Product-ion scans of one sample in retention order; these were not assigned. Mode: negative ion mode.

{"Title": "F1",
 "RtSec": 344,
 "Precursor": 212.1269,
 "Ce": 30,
 "msms": [[92.049,30],[134.027,5],[136.042,26],[141.000,33],[146.096,52],[148.112,100],[156.011,21]]}

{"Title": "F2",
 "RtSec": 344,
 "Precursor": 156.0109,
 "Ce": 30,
 "msms": [[78.972,3],[79.979,4],[92.049,46],[156.011,100]]}

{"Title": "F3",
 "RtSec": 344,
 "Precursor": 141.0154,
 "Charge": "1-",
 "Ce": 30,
 "msms": [[72.089,100],[72.484,96],[103.557,84]]}

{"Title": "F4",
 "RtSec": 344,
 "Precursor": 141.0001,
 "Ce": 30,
 "msms": [[84.685,100],[93.946,74],[96.716,90],[99.600,97],[107.180,98]]}

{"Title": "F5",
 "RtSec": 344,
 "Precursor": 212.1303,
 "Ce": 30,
 "msms": [[92.049,38],[134.026,6],[136.042,22],[141.000,35],[146.096,53],[148.112,100],[156.011,25]]}

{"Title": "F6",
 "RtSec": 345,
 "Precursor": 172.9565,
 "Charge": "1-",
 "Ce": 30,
 "msms": [[154.946,100],[172.956,20]]}

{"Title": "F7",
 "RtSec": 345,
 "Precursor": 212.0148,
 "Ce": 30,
 "msms": [[92.049,29],[134.026,5],[136.042,27],[141.000,32],[146.096,45],[148.112,100],[156.011,20],[212.012,7]]}

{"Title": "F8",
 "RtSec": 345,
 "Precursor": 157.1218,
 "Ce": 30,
 "msms": [[75.007,12],[89.023,4],[93.053,13],[98.938,20],[113.096,5],[113.925,68],[119.960,3],[157.122,100]]}

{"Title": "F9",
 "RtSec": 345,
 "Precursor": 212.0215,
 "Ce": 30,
 "msms": [[92.049,29],[134.027,7],[136.042,21],[141.000,33],[146.096,44],[148.112,100],[156.011,21]]}

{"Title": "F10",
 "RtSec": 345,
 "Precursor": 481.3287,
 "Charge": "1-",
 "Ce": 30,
 "msms": [[92.161,90],[120.201,82],[132.244,100],[214.410,80],[231.159,92],[368.256,93],[375.304,86]]}

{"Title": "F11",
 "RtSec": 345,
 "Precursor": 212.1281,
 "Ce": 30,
 "msms": [[92.049,30],[134.027,6],[136.042,26],[141.000,33],[146.096,49],[148.112,100],[156.011,22]]}

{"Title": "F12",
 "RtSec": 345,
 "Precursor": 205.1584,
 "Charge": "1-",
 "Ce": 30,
 "msms": [[70.733,1],[85.597,2],[153.534,1],[203.199,2],[205.158,100]]}

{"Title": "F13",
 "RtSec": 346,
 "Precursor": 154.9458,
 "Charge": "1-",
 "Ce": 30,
 "msms": [[72.991,5],[104.118,1],[111.987,1],[154.946,100]]}

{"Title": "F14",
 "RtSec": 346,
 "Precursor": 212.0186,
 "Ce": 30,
 "msms": [[92.049,28],[136.042,22],[141.000,28],[146.096,46],[148.112,100],[156.011,20]]}

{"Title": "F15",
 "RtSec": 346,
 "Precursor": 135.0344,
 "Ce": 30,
 "msms": [[79.724,100]]}

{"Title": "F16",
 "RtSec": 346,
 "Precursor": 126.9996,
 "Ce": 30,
 "msms": [[80.715,89],[82.119,80],[93.648,79],[104.848,100]]}

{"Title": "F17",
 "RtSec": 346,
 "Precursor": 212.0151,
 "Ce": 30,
 "msms": [[92.049,31],[134.026,6],[136.042,20],[141.000,35],[146.096,44],[148.112,100],[156.011,22],[212.012,7]]}

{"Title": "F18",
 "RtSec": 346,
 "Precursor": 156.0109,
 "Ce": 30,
 "msms": [[79.980,3],[92.049,47],[156.011,100]]}

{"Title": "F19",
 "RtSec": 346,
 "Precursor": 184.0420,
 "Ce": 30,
 "msms": [[70.906,2],[81.709,2],[95.610,2],[105.596,2],[166.032,9],[184.042,100]]}

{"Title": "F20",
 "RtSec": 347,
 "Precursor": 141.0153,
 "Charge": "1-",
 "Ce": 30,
 "msms": [[76.014,100],[76.892,72],[88.037,68],[88.067,80],[88.073,88],[91.041,76],[91.057,66],[94.087,75],[107.879,84],[115.051,82],[116.970,93],[118.064,69],[119.907,74],[121.074,72],[134.014,78]]}

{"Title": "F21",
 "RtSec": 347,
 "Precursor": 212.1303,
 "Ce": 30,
 "msms": [[92.049,29],[134.027,5],[136.042,23],[141.000,31],[146.096,49],[148.112,100],[156.011,20]]}

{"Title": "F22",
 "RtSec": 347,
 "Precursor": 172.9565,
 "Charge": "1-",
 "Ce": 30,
 "msms": [[154.946,100],[172.956,19]]}

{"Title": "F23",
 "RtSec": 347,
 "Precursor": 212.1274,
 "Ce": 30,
 "msms": [[92.049,36],[136.042,20],[141.000,34],[146.096,50],[148.112,100],[156.011,21]]}

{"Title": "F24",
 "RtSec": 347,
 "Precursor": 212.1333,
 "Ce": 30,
 "msms": [[92.049,36],[134.026,6],[136.042,24],[141.000,38],[146.096,51],[148.112,100],[156.011,24],[212.134,8]]}

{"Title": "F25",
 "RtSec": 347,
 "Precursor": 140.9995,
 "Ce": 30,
 "msms": [[75.578,100],[98.377,97],[126.620,91],[133.134,94]]}

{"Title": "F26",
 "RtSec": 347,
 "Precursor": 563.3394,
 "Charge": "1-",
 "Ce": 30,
 "msms": [[493.262,100],[563.344,5]]}

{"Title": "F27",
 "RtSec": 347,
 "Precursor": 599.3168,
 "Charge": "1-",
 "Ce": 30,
 "msms": [[75.094,20],[162.062,24],[168.987,21],[203.208,29],[493.262,100]]}

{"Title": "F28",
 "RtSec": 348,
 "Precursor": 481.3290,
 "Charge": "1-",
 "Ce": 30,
 "msms": [[126.473,90],[150.255,92],[186.562,100],[201.923,93],[266.106,99]]}

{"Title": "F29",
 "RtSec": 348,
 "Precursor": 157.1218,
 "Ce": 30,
 "msms": [[75.007,11],[89.023,3],[91.069,3],[93.052,6],[98.938,12],[109.902,4],[111.080,3],[113.925,59],[157.122,100]]}

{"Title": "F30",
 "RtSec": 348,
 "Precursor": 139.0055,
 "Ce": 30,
 "msms": [[72.414,5],[86.032,5],[96.959,100],[121.207,5],[133.509,5],[139.006,26]]}

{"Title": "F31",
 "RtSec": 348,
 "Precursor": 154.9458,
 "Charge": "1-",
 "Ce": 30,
 "msms": [[72.991,4],[76.894,1],[118.031,1],[154.946,100]]}

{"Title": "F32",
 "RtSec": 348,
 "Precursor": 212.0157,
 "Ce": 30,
 "msms": [[92.049,32],[134.026,6],[136.042,20],[141.000,29],[146.096,49],[148.112,100],[156.011,23]]}

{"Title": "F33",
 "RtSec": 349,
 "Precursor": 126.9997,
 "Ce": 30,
 "msms": [[74.255,100]]}

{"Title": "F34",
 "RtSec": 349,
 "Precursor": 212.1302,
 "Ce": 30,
 "msms": [[92.049,31],[134.027,5],[136.042,22],[141.000,34],[146.096,45],[148.112,100],[156.011,26],[212.133,6]]}

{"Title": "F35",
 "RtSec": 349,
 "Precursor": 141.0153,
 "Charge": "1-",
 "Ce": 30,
 "msms": [[87.225,98],[93.174,95],[117.721,100],[118.027,99],[133.812,91]]}

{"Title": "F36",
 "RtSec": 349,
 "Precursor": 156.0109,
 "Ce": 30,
 "msms": [[78.972,3],[79.980,3],[92.049,50],[156.011,100]]}

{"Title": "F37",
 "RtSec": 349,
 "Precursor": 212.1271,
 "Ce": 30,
 "msms": [[92.049,33],[134.026,5],[136.042,22],[141.000,34],[146.096,49],[148.112,100],[156.011,23]]}

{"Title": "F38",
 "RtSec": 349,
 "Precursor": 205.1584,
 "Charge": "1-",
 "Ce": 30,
 "msms": [[106.246,1],[116.810,1],[194.754,1],[203.202,2],[205.158,100]]}

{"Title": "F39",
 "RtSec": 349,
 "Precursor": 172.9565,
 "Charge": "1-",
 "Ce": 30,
 "msms": [[154.946,100],[172.956,21]]}

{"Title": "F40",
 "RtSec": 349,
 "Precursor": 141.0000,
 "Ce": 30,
 "msms": [[76.772,89],[100.698,100],[131.131,84],[136.822,95]]}

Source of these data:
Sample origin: Homo sapiens
Mass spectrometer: Thermo Q Exactive Plus Orbitrap
Sample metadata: time: time point 3; method: CSH, negative mode; material: jejunum lumen supernatant; factor: Time point 3
Dataset: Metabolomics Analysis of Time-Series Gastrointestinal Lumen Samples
